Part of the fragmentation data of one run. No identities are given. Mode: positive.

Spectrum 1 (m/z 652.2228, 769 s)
Peak, mz, Relative
1, 255.2314, 30
2, 337.1032, 999
3, 338.1065, 204
4, 339.1100, 40

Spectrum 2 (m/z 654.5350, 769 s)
Peak, mz, Relative
1, 167.1075, 23
2, 183.1064, 37
3, 307.2662, 37
4, 317.1712, 143
5, 337.1027, 999
6, 338.1077, 478
7, 339.1102, 74
8, 651.5529, 69
9, 652.5561, 77
10, 654.5291, 281

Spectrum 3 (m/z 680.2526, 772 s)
Peak, mz, Relative
1, 117.0915, 77
2, 175.1309, 79
3, 337.1028, 444
4, 338.1061, 112
5, 365.1346, 999
6, 366.1371, 220
7, 447.2916, 77
8, 495.2651, 66
9, 505.3286, 59
10, 563.3752, 67

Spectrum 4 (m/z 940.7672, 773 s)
Peak, mz, Relative
1, 133.0874, 163
2, 234.1206, 109
3, 271.2688, 142
4, 283.2626, 999
5, 284.2607, 197
6, 518.4139, 107
7, 595.4756, 156
8, 937.7347, 268
9, 938.6789, 184
10, 940.7612, 732

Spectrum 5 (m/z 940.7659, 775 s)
Peak, mz, Relative
1, 117.0944, 87
2, 133.0907, 94
3, 177.1550, 99
4, 283.2623, 999
5, 438.2904, 98
6, 595.4670, 93
7, 800.5724, 89
8, 937.7013, 117
9, 938.7523, 127
10, 940.7668, 290

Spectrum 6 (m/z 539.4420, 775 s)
Peak, mz, Relative
1, 90.9784, 84
2, 112.0826, 72
3, 158.9627, 60
4, 227.1385, 999
5, 227.2332, 42
6, 228.1430, 220
7, 282.2756, 109
8, 283.2802, 162
9, 355.0704, 46
10, 539.4415, 343

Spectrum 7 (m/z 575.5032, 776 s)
Peak, mz, Relative
1, 221.1922, 74
2, 261.1111, 171
3, 263.1810, 82
4, 311.3028, 75
5, 311.3289, 80
6, 337.1064, 849
7, 338.1051, 194
8, 365.1319, 323
9, 573.1644, 105
10, 575.4968, 999

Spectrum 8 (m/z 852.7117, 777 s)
Peak, mz, Relative
1, 283.2638, 999
2, 284.2639, 102
3, 337.1039, 277
4, 539.4462, 115
5, 565.4310, 177
6, 567.4318, 120
7, 781.6131, 84
8, 849.6970, 213
9, 850.6723, 87
10, 852.7042, 550

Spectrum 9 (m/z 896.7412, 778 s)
Peak, mz, Relative
1, 117.0930, 197
2, 133.0888, 156
3, 151.1131, 157
4, 177.1143, 132
5, 207.1326, 120
6, 283.2632, 999
7, 284.2640, 359
8, 838.6316, 182
9, 893.6515, 125
10, 893.7089, 143

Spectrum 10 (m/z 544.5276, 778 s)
Peak, mz, Relative
1, 103.0675, 86
2, 187.1508, 100
3, 231.0705, 82
4, 256.2277, 56
5, 283.2604, 999
6, 284.2599, 247
7, 324.2932, 59
8, 337.1065, 271
9, 501.4023, 58
10, 526.4957, 59

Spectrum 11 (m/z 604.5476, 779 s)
Peak, mz, Relative
1, 95.0816, 85
2, 121.1024, 85
3, 147.1169, 132
4, 255.2305, 999
5, 256.2325, 289
6, 291.1565, 92
7, 291.1917, 249
8, 297.2841, 168
9, 365.1365, 808
10, 395.3838, 101

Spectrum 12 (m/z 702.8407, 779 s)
Peak, mz, Relative
1, 115.0757, 395
2, 117.0894, 212
3, 233.1778, 200
4, 307.2607, 261
5, 311.2921, 242
6, 365.1350, 999
7, 409.2585, 268
8, 563.3707, 235
9, 699.5660, 195
10, 700.6087, 197

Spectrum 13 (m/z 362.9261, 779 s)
Peak, mz, Relative
1, 91.9775, 90
2, 105.0329, 999
3, 106.0359, 396
4, 140.9752, 69
5, 163.0750, 695
6, 164.0766, 135
7, 173.0164, 56
8, 243.1045, 81

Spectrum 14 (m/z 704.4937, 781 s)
Peak, mz, Relative
1, 117.0903, 87
2, 175.1338, 107
3, 233.1743, 64
4, 244.1670, 73
5, 365.1338, 999
6, 366.1397, 128
7, 447.2890, 65
8, 467.8068, 71
9, 621.4193, 85
10, 679.4549, 80

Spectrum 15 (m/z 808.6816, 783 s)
Peak, mz, Relative
1, 173.1291, 135
2, 226.9515, 119
3, 249.1839, 98
4, 283.2627, 999
5, 284.2657, 409
6, 337.1059, 94
7, 395.3623, 112
8, 493.3925, 106
9, 775.5449, 97
10, 805.6216, 102

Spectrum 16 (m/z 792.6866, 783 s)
Peak, mz, Relative
1, 89.0610, 105
2, 109.0660, 113
3, 191.0167, 105
4, 309.2769, 132
5, 311.2914, 999
6, 312.2962, 258
7, 440.3902, 96
8, 789.6362, 116
9, 790.6409, 109
10, 792.6919, 129

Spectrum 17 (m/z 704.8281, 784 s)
Peak, mz, Relative
1, 117.0906, 87
2, 157.1234, 91
3, 175.1338, 106
4, 233.1721, 74
5, 365.1337, 999
6, 366.1375, 152
7, 389.2494, 72
8, 447.2900, 91
9, 621.4211, 118
10, 679.4600, 104

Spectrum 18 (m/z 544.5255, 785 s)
Peak, mz, Relative
1, 95.0845, 102
2, 149.0620, 90
3, 154.9645, 96
4, 247.1637, 92
5, 281.2445, 91
6, 283.2613, 999
7, 284.2685, 272
8, 285.2770, 104
9, 337.1068, 381
10, 338.1032, 112

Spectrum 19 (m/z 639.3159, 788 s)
Peak, mz, Relative
1, 233.0254, 65
2, 311.1936, 64
3, 325.1969, 999
4, 326.2030, 163
5, 337.1024, 502
6, 338.1062, 89
7, 353.2415, 178
8, 354.2480, 97
9, 366.1369, 62
10, 637.5239, 166

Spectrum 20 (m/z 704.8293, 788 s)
Peak, mz, Relative
1, 117.0902, 99
2, 175.1323, 143
3, 186.1218, 94
4, 215.1464, 85
5, 233.1741, 142
6, 365.1354, 999
7, 366.1374, 170
8, 447.2921, 89
9, 621.4172, 89
10, 679.4602, 94

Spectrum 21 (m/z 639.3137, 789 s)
Peak, mz, Relative
1, 200.9448, 90
2, 226.9505, 134
3, 299.1122, 72
4, 325.1978, 999
5, 326.2004, 148
6, 337.1040, 856
7, 338.1151, 209
8, 365.1367, 86
9, 636.9698, 93
10, 637.5338, 236

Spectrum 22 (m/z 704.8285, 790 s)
Peak, mz, Relative
1, 175.1325, 161
2, 186.1249, 100
3, 226.9479, 128
4, 365.1346, 999
5, 366.1378, 180
6, 389.2512, 99
7, 447.2934, 138
8, 563.3742, 109
9, 679.4478, 127
10, 680.4672, 105

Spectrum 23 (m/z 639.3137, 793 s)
Peak, mz, Relative
1, 128.1068, 74
2, 136.1013, 67
3, 266.8505, 96
4, 300.8059, 63
5, 325.1975, 999
6, 326.1979, 91
7, 337.1025, 625
8, 338.1036, 110
9, 388.8441, 64
10, 530.7568, 72

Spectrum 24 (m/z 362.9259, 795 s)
Peak, mz, Relative
1, 90.9768, 110
2, 105.0335, 999
3, 105.0851, 89
4, 106.0391, 142
5, 148.0734, 77
6, 158.9652, 78
7, 163.0753, 161
8, 195.1115, 77
9, 334.1620, 85
10, 361.2972, 92

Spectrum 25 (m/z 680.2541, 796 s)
Peak, mz, Relative
1, 337.1043, 448
2, 338.1072, 98
3, 365.1352, 999
4, 366.1373, 228
5, 367.1401, 35

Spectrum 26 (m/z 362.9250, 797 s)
Peak, mz, Relative
1, 89.0579, 73
2, 105.0330, 999
3, 105.1033, 73
4, 106.0355, 237
5, 135.0929, 88
6, 163.0763, 274
7, 198.1059, 63
8, 226.9491, 59
9, 292.1544, 73
10, 361.2219, 79

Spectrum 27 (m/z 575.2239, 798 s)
Peak, mz, Relative
1, 232.9069, 47
2, 261.1092, 432
3, 262.1061, 75
4, 300.8922, 52
5, 302.9927, 35
6, 337.1046, 999
7, 338.1057, 267
8, 365.1344, 503
9, 366.1329, 55
10, 367.1474, 50

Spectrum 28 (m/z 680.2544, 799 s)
Peak, mz, Relative
1, 337.1039, 526
2, 338.1070, 97
3, 365.1350, 999
4, 366.1369, 217
5, 367.1393, 36

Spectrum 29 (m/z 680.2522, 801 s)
Peak, mz, Relative
1, 337.1032, 521
2, 338.1063, 97
3, 365.1346, 999
4, 366.1373, 249
5, 367.1443, 33

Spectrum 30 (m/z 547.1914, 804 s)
Peak, mz, Relative
1, 127.8966, 25
2, 233.0791, 143
3, 234.0841, 48
4, 286.8467, 32
5, 301.9083, 24
6, 337.1049, 999
7, 338.1053, 285
8, 371.0759, 23
9, 384.0893, 25
10, 396.9337, 24

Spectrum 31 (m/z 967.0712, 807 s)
Peak, mz, Relative
1, 105.0687, 93
2, 204.9615, 80
3, 245.1425, 85
4, 368.8998, 80
5, 400.0725, 95
6, 400.2487, 106
7, 474.2713, 92
8, 553.9944, 148
9, 922.0062, 999
10, 923.0172, 104

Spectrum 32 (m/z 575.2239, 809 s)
Peak, mz, Relative
1, 149.0617, 67
2, 215.0186, 89
3, 233.0783, 48
4, 261.1075, 618
5, 337.1045, 999
6, 338.1057, 103
7, 343.0385, 71
8, 365.1340, 890
9, 366.1364, 249
10, 399.1023, 50

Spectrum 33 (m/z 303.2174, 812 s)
Peak, mz, Relative
1, 105.0310, 156
2, 161.8759, 115
3, 167.9948, 94
4, 172.8633, 252
5, 179.8827, 122
6, 190.8721, 292
7, 215.9022, 308
8, 224.8969, 93
9, 226.8922, 999
10, 248.8776, 95

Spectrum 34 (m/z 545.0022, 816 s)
Peak, mz, Relative
1, 149.0586, 67
2, 150.0743, 49
3, 215.0218, 47
4, 232.9869, 52
5, 337.1020, 999
6, 338.1060, 165
7, 371.0770, 84
8, 399.0742, 179
9, 400.0764, 51
10, 417.0915, 47

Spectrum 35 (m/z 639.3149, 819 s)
Peak, mz, Relative
1, 105.0351, 78
2, 164.0763, 78
3, 285.0655, 76
4, 312.8912, 83
5, 325.1978, 999
6, 326.1997, 356
7, 337.1037, 568
8, 384.8296, 98
9, 459.0152, 100
10, 529.7668, 96

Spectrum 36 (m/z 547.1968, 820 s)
Peak, mz, Relative
1, 215.0237, 57
2, 233.0780, 273
3, 267.0533, 45
4, 337.1032, 999
5, 338.1037, 139
6, 383.1014, 43
7, 385.0941, 45
8, 403.0712, 43
9, 417.0838, 74
10, 476.6704, 44

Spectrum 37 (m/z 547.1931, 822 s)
Peak, mz, Relative
1, 233.0765, 135
2, 337.1024, 999
3, 338.1077, 310
4, 371.0752, 31
5, 399.0723, 30
6, 417.0805, 52
7, 418.0807, 30
8, 446.6531, 42
9, 466.2467, 32
10, 530.7548, 38

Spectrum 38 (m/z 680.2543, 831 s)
Peak, mz, Relative
1, 337.1016, 455
2, 338.1104, 103
3, 365.1342, 999
4, 366.1376, 193
5, 367.1430, 39

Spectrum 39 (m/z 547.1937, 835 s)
Peak, mz, Relative
1, 161.9159, 25
2, 233.0779, 211
3, 234.0830, 23
4, 290.8481, 24
5, 333.8693, 23
6, 337.0396, 26
7, 337.1046, 999
8, 338.1053, 278
9, 350.9544, 28
10, 383.0947, 26

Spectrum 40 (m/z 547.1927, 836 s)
Peak, mz, Relative
1, 164.9221, 24
2, 222.9596, 23
3, 233.0798, 191
4, 337.1042, 999
5, 338.1104, 210
6, 339.1083, 31
7, 409.0490, 28
8, 417.0915, 22
9, 439.9222, 25
10, 448.9005, 22

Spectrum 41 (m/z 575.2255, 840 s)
Peak, mz, Relative
1, 233.0613, 62
2, 261.1053, 560
3, 262.1307, 59
4, 337.1053, 999
5, 338.1068, 306
6, 339.1111, 98
7, 365.1360, 743
8, 366.1389, 215
9, 401.8574, 58
10, 411.9579, 62

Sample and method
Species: Homo sapiens
MS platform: maXis
Study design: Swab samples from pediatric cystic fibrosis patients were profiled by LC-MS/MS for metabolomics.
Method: maXis LC-MS/MS
Clinical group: pediatric cystic fibrosis
Project: Pediatric CF samples
